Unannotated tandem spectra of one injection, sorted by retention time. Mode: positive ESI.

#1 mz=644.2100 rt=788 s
208.070|1
223.059|7
224.043|2
225.083|5
227.094|1
355.113|10
356.136|5
357.079|10
371.060|15
372.101|8
373.115|23
445.219|7
446.143|4
447.136|23
473.554|1
579.214|6
593.250|3
594.522|21
595.203|100
596.180|1
608.255|2
609.304|25
626.616|2
627.519|5

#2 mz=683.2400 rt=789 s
208.950|17
253.185|18
279.130|14
323.226|17
337.114|15
339.415|22
365.262|20
379.306|20
383.204|15
393.182|15
439.430|28
453.186|14
461.157|23
467.268|22
495.311|19
511.369|15
539.506|14
551.397|18
553.293|60
579.514|16
595.059|80
596.017|26
609.360|20
623.210|67
625.381|33
664.770|29
665.514|100
666.584|42

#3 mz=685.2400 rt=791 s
251.043|17
309.172|21
311.257|19
323.166|15
325.201|27
339.226|14
367.173|23
369.230|16
383.216|19
411.228|16
425.221|21
429.179|26
430.096|25
439.179|18
453.201|17
467.413|16
479.383|15
497.146|22
511.240|19
555.250|61
597.272|43
611.386|14
625.299|46
627.396|48
650.520|15
666.622|20
667.539|100
668.635|60

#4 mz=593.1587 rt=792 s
349.416|11
355.134|82
363.283|11
405.310|14
421.208|11
435.307|10
449.376|11
461.315|10
462.309|16
463.260|21
479.330|13
489.285|13
493.337|12
505.340|18
519.457|12
531.425|10
532.490|15
533.344|39
535.383|23
547.423|10
556.995|11
558.301|12
574.605|46
575.439|100
576.344|27
577.105|14
584.227|20
585.015|16

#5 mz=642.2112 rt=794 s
149.045|7
165.985|6
179.007|5
216.959|5
221.086|7
223.065|17
237.080|41
281.051|21
285.011|23
299.062|12
319.886|6
335.893|6
341.018|16
355.071|100
359.030|14
429.084|9
619.135|6
622.446|6

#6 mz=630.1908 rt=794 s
93.087|1
123.042|2
130.951|1
133.086|4
149.044|3
167.059|1
207.033|4
223.064|48
225.044|15
264.078|1
264.102|1
267.000|11
274.277|1
281.051|30
285.010|27
297.085|2
299.062|23
307.320|1
341.019|7
355.071|100
359.029|7
369.692|1
371.101|7
470.569|1
578.911|1
592.128|1
595.037|1

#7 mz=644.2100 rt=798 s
223.238|6
224.038|5
325.282|5
355.147|4
357.079|9
369.251|4
371.250|8
372.112|7
373.175|23
445.145|5
446.436|5
447.140|9
453.400|4
459.413|7
514.357|4
579.036|4
584.453|8
585.515|5
586.402|5
593.388|4
594.392|12
595.165|82
609.260|33
625.808|10
626.625|27
627.620|100
635.386|7
636.011|4

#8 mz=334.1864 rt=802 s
99.134|20
101.067|30
109.143|14
111.107|12
113.154|22
115.079|22
123.076|14
137.092|6
139.158|11
143.130|7
149.160|13
155.074|8
157.111|31
167.197|20
169.153|23
171.128|22
178.871|8
203.239|7
204.078|11
215.197|20
270.233|6
274.263|12
288.354|6
298.188|10
299.252|35
316.302|65
317.163|100
325.889|7

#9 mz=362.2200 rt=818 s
95.127|7
97.107|15
99.050|21
101.118|12
111.085|8
113.051|18
123.076|9
131.057|5
141.149|5
157.055|14
181.190|3
215.179|9
232.041|5
243.222|4
260.165|9
264.310|3
271.094|3
285.210|5
288.304|3
299.313|5
302.181|9
303.193|5
317.307|4
327.126|17
334.386|5
344.415|39
345.223|100
345.900|4

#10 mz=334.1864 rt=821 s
99.134|23
101.063|29
109.114|11
111.099|8
113.128|22
115.008|24
123.050|15
125.081|8
131.126|9
141.154|8
149.196|13
155.125|9
157.072|22
167.131|16
169.117|23
171.210|21
202.205|9
204.177|10
215.175|17
267.182|8
270.989|15
274.162|12
289.256|10
292.245|7
299.198|18
306.183|7
316.275|74
317.137|100

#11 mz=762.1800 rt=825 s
711.185|21
726.196|12
727.198|100
727.847|3
728.692|1
743.553|1
744.719|4
745.691|2

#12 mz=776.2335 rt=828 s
104.066|1
147.066|2
149.045|13
167.055|2
184.074|4
207.032|2
221.084|2
223.064|20
225.043|9
267.000|10
268.977|1
275.323|1
281.051|30
285.010|25
297.083|2
299.062|26
341.019|30
344.977|2
355.071|100
359.029|29
371.102|5
415.038|6
429.090|10

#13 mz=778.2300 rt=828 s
149.045|20
154.123|7
223.064|36
225.043|20
266.999|16
268.002|8
268.996|10
281.052|45
282.050|11
283.049|22
285.010|46
286.010|11
287.009|13
299.062|33
300.061|10
301.061|17
341.018|42
342.019|13
343.017|22
355.071|92
356.071|46
357.068|100
359.028|24
360.029|11
361.025|23
403.896|7
417.029|8
431.090|12

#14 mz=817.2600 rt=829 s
91.006|4
144.052|4
155.116|4
157.905|5
184.074|40
283.019|100
300.721|5
324.050|5
395.975|5
433.225|5
458.495|5
482.522|5
535.474|24
557.442|5
626.889|4
769.684|4

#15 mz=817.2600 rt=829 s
184.151|7
283.116|100
397.146|6
425.210|8
496.468|21
497.473|10
501.420|10
515.193|7
519.311|7
525.488|6
535.622|25
545.475|7
557.561|17
575.513|7
609.494|5
619.375|5
629.684|6
669.707|9
673.418|6
687.634|22
713.632|6
719.522|12
757.094|18
757.834|6
759.612|9
771.664|6
799.091|10
799.746|40

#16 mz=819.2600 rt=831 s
283.095|22
375.143|68
383.453|24
397.349|39
440.294|29
497.303|21
505.427|28
515.286|41
519.384|26
557.354|48
575.488|38
589.536|29
619.459|26
631.508|33
646.914|30
649.489|25
665.471|22
687.218|40
689.468|79
701.190|37
715.736|22
731.516|44
759.492|57
761.473|53
779.656|23
784.722|42
801.669|79
802.759|100

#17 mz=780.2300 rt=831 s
281.014|4
283.149|6
299.169|5
356.139|4
357.120|6
358.073|4
371.062|5
372.111|5
373.104|13
374.133|6
375.206|5
430.164|3
431.217|10
432.076|4
433.175|5
446.253|4
447.250|9
448.255|4
449.193|4
505.151|17
506.127|10
507.085|19
521.227|6
523.266|4
729.223|4
743.447|7
744.539|30
745.236|100

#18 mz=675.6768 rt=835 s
125.000|3
184.074|100
185.077|29
186.078|13
321.317|1
338.342|5

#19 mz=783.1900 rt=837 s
653.403|98
765.607|100

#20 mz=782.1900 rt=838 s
747.326|100

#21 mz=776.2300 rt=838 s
149.045|10
184.074|9
207.032|3
221.085|4
223.064|18
225.043|5
232.073|2
237.107|2
239.268|2
267.000|4
281.052|21
285.010|14
297.083|5
297.346|2
299.063|18
299.824|2
341.019|25
344.978|2
355.071|100
359.029|18
371.101|13
373.082|2
381.286|2
415.040|7
429.089|24
439.282|3
445.120|2
632.899|2

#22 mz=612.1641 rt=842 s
123.042|1
149.045|1
207.033|4
209.011|1
221.084|1
223.064|53
225.043|15
267.000|5
281.052|63
283.264|1
285.010|10
297.083|9
299.062|56
355.071|100
371.101|3

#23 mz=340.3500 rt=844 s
112.125|2
136.140|1
151.130|2
152.154|1
157.141|1
164.132|1
170.201|1
184.232|1
185.174|2
192.148|1
207.246|1
209.252|1
210.241|1
211.178|1
241.259|3
256.303|3
269.313|2
270.288|3
280.257|2
281.295|1
284.332|3
303.305|4
304.351|8
305.322|45
322.351|19
323.350|100
324.082|1
324.985|5

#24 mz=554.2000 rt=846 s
221.061|6
222.121|2
223.125|3
239.043|3
241.090|2
356.000|1
371.099|35
372.139|26
373.090|100
373.866|1
407.370|1
423.264|1
445.187|9
446.135|8
447.097|55
465.259|2
491.403|1
496.324|2
519.482|2
535.325|3
536.385|9
537.436|22

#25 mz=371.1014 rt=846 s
91.057|2
111.044|2
129.055|1
133.086|1
149.045|5
183.062|1
255.119|1
267.000|42
268.978|4
281.052|8
285.010|100
299.063|7
311.298|1
339.040|4
355.071|76

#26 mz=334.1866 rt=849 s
97.056|31
99.115|29
109.081|14
111.130|15
113.065|26
115.070|19
125.069|6
149.107|14
151.080|5
155.055|7
157.099|22
167.120|15
169.178|29
171.095|25
185.134|6
187.044|5
203.167|6
215.138|16
257.116|14
260.225|5
271.140|7
274.224|14
276.156|7
288.135|9
289.224|11
299.147|26
316.190|55
317.138|100

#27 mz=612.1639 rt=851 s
133.087|2
147.066|21
149.045|100
167.056|16
181.081|2
209.077|2
221.084|10
223.064|28
223.093|2
225.043|10
239.097|4
281.052|40
283.264|5
284.267|4
285.010|6
297.081|5
299.062|33
309.132|2
311.293|3
341.018|11
355.071|48
357.070|3
359.028|11
400.985|36
418.996|13
458.974|7
475.005|29
555.358|2

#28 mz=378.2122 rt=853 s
95.111|7
96.066|16
97.130|12
99.013|18
101.138|8
109.126|7
111.026|7
113.020|11
114.059|100
115.069|14
123.116|9
137.088|6
142.143|4
157.017|23
159.031|5
171.097|4
195.240|4
231.060|6
248.177|9
290.107|7
318.150|15
320.224|4
327.255|4
333.294|4
343.202|10
359.343|7
360.324|33
361.160|38

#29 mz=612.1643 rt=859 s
149.045|7
185.018|1
207.033|6
209.011|2
223.064|74
225.044|22
265.936|1
267.000|5
272.323|1
281.052|69
283.029|1
285.011|10
297.083|8
299.062|50
318.775|1
355.071|100
371.102|2
400.983|2
475.006|3
537.738|1
581.490|1

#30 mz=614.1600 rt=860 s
133.086|7
149.046|4
152.106|4
166.056|4
175.169|4
221.801|4
223.064|77
224.064|21
225.058|26
227.041|6
281.052|45
282.052|27
283.049|39
287.004|4
297.079|8
299.062|40
300.063|15
301.059|31
312.975|4
321.289|4
355.071|46
356.072|32
357.069|100
421.093|5
500.342|4
533.285|4

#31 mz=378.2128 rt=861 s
97.095|19
99.082|49
101.110|15
109.124|9
111.048|18
113.099|19
114.100|31
115.106|23
123.066|21
133.166|7
137.123|14
141.072|26
142.189|8
151.118|9
155.028|10
157.124|40
171.140|10
191.215|7
195.191|12
207.151|7
231.097|9
248.194|21
290.218|11
320.256|7
336.219|8
343.094|21
360.196|100
361.197|44

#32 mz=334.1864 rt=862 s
99.025|23
101.118|30
111.064|10
113.052|20
115.057|17
127.132|7
141.146|5
149.085|18
155.126|9
157.102|17
167.088|13
169.031|24
171.141|20
183.205|5
203.187|8
204.168|8
215.216|16
257.212|7
271.241|6
274.143|6
276.264|5
278.099|5
292.290|8
298.204|10
299.177|19
316.237|54
317.127|100
317.935|7

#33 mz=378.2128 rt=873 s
97.090|40
99.070|46
101.098|22
109.125|11
111.085|33
113.115|31
115.018|32
139.143|11
141.133|24
142.173|10
155.157|10
157.101|41
159.028|9
169.190|13
203.162|8
231.184|9
248.176|33
252.142|9
290.305|12
315.389|8
318.243|23
320.312|15
327.191|8
342.347|10
343.219|30
360.348|90
361.212|100
369.976|9

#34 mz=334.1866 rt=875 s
97.105|26
99.134|19
101.079|22
109.143|11
111.064|14
113.022|20
115.121|20
123.144|11
125.062|7
130.986|7
141.125|6
149.065|17
155.100|11
157.102|21
167.120|9
169.088|25
171.144|23
201.080|8
203.215|16
215.188|17
257.103|9
270.995|12
274.241|11
289.262|6
290.234|7
299.217|15
316.217|68
317.151|100

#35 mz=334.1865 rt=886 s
97.130|24
99.065|20
101.126|30
111.120|10
113.108|26
115.151|23
123.063|14
141.127|5
157.120|18
167.134|13
169.142|19
171.070|29
187.186|5
204.189|8
215.203|28
227.139|4
229.254|4
256.993|14
271.167|6
274.177|12
276.272|8
278.273|5
283.201|6
288.286|12
289.211|5
299.281|18
316.264|63
317.164|100

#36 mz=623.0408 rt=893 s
221.052|4
281.167|2
319.283|2
379.276|2
381.209|2
401.044|12
407.172|2
419.173|2
435.168|2
437.313|2
461.034|9
492.287|4
493.296|5
509.310|2
534.978|100
547.390|2
549.387|2
562.496|3
563.326|6
564.430|2
565.422|5
567.344|4
579.363|2
587.468|4
604.474|6
605.401|17
606.425|5
614.904|2

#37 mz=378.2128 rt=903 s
95.050|9
97.062|25
99.044|51
101.105|24
109.009|11
111.121|22
113.073|29
115.045|39
123.044|27
137.026|11
139.086|8
141.061|32
142.143|14
155.130|12
157.056|45
159.134|9
191.225|7
195.161|9
231.052|10
248.196|29
290.323|9
318.129|33
333.291|10
334.126|11
342.199|16
343.210|27
360.306|88
361.231|100

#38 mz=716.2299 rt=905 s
133.086|2
147.066|3
149.045|11
163.061|2
167.055|1
184.073|1
207.032|2
221.085|5
223.064|13
225.043|9
237.080|64
239.097|2
266.999|10
281.052|23
285.010|25
297.083|2
299.062|17
311.099|3
324.986|1
341.018|41
355.071|100
359.029|36
371.103|5
400.990|1
415.037|2
429.089|16

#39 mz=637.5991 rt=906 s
118.907|1
123.042|2
133.087|2
137.182|1
145.994|1
181.897|2
199.969|1
209.080|2
210.185|100
227.212|65
237.112|2
284.227|1
393.086|2
393.183|1
492.126|1
525.180|6
529.505|1
530.495|17
547.521|19
581.244|22

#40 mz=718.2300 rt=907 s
149.045|20
184.074|12
223.064|22
225.044|15
237.080|94
238.080|26
239.076|33
266.999|12
281.052|30
283.049|17
285.010|34
286.011|15
287.008|18
299.062|22
300.063|10
301.060|13
341.018|35
342.018|19
343.017|38
355.071|95
356.072|52
357.069|100
359.029|33
360.031|21
361.027|38
429.089|10
430.090|9
431.087|21

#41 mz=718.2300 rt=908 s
223.067|2
225.176|1
281.066|3
283.059|2
297.120|3
298.148|2
299.089|3
355.102|6
356.122|4
357.114|8
371.115|8
372.170|5
373.097|9
429.148|16
430.179|14
431.130|33
445.159|11
446.181|9
447.145|24
521.203|4
652.579|2
653.240|8
667.262|4
669.089|100
669.926|1
683.205|41
700.599|2
701.636|2

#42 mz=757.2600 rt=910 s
237.132|18
311.115|23
323.352|17
325.270|17
355.237|24
381.177|26
397.289|24
415.301|20
425.235|26
439.245|22
445.336|18
453.193|17
483.269|17
525.355|18
555.345|39
627.360|100
639.799|22
659.506|19
669.608|37
696.746|35
697.512|38
698.531|37
699.534|36
721.435|28
738.665|55
739.731|68
740.598|24
749.058|26

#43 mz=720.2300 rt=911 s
299.092|4
357.046|7
358.065|3
359.070|2
371.255|4
372.130|4
373.098|10
374.252|4
375.212|3
429.135|3
430.117|7
431.171|23
432.091|14
433.067|14
446.284|7
447.224|16
448.200|7
449.109|12
523.145|3
654.432|3
655.206|10
669.075|4
670.118|13
671.188|100
685.224|44
701.873|3
702.523|4
703.350|2

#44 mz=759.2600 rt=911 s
184.165|31
281.171|48
283.250|22
327.177|21
340.981|26
385.220|21
429.145|34
430.153|31
469.405|39
499.459|19
503.206|30
504.165|47
520.475|18
557.337|20
613.475|20
629.485|76
643.428|35
671.455|27
685.505|19
698.897|44
699.581|62
700.734|59
701.543|21
715.637|22
723.493|34
724.549|21
741.577|100
742.614|39

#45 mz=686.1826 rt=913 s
237.089|6
239.039|6
240.076|4
253.306|4
267.230|4
309.287|4
357.148|4
367.208|4
395.396|4
429.120|10
430.127|8
431.068|24
441.414|5
495.272|4
553.332|4
556.400|5
581.449|4
598.584|4
611.353|4
623.354|7
626.520|6
627.495|4
628.519|6
650.118|7
651.269|16
667.703|16
668.703|40
669.493|100

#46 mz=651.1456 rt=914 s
95.085|2
147.066|20
149.045|86
167.055|11
193.085|2
207.033|8
221.085|100
225.043|32
239.095|37
266.999|8
281.052|18
285.010|21
299.063|14
324.987|3
326.967|2
341.018|31
344.977|3
355.070|30
359.029|27
400.985|66
415.038|2
418.996|22
429.092|2
458.971|2
475.004|31
489.056|2
526.460|6
527.463|3

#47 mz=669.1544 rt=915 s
221.096|1
283.283|2
311.321|3
425.298|2
475.127|1
539.340|2
549.086|4
563.094|22
579.077|41
580.114|2
581.172|2
609.463|2
637.162|15
650.267|8
651.187|100
652.202|11

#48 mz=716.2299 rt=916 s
115.067|1
147.065|2
149.045|10
167.055|2
207.033|2
221.086|4
223.064|14
225.043|8
237.080|62
239.097|1
266.999|10
281.051|20
285.010|21
290.354|1
297.081|3
299.062|16
311.099|2
324.983|1
341.018|38
355.071|100
359.029|35
371.105|4
400.986|1
415.040|2
429.088|15
461.362|1
558.431|2
652.337|1

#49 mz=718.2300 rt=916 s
149.045|10
184.074|25
223.064|13
224.061|6
225.043|7
237.079|73
238.080|12
239.077|22
267.003|7
268.996|6
281.050|22
285.011|19
299.061|18
341.018|24
342.019|14
343.016|39
355.070|95
356.071|49
357.068|100
359.029|31
360.033|8
361.027|34
371.100|10
373.105|9
429.088|22
430.092|7
431.087|33
524.101|6

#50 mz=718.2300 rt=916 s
223.105|2
281.115|3
283.191|2
297.186|4
298.326|2
299.203|3
355.142|7
356.076|5
357.108|8
371.123|11
372.246|4
373.128|10
429.129|14
430.189|13
431.142|39
445.188|12
446.154|12
447.187|25
521.233|4
653.110|11
666.954|2
668.047|17
669.198|100
669.934|2
682.000|3
683.253|39
700.561|3
701.559|4

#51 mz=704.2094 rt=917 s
149.045|7
184.074|5
207.033|4
223.064|34
225.044|15
266.999|13
268.980|1
281.052|31
285.010|32
297.083|2
299.062|24
324.987|1
339.039|1
341.018|25
355.071|100
359.029|22
371.102|4
373.082|1
429.089|7
671.386|2

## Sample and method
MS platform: LTQ Velos ETD
Method: LC-MS/MS lipidomics, positive mode
Run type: pooled QC
Title: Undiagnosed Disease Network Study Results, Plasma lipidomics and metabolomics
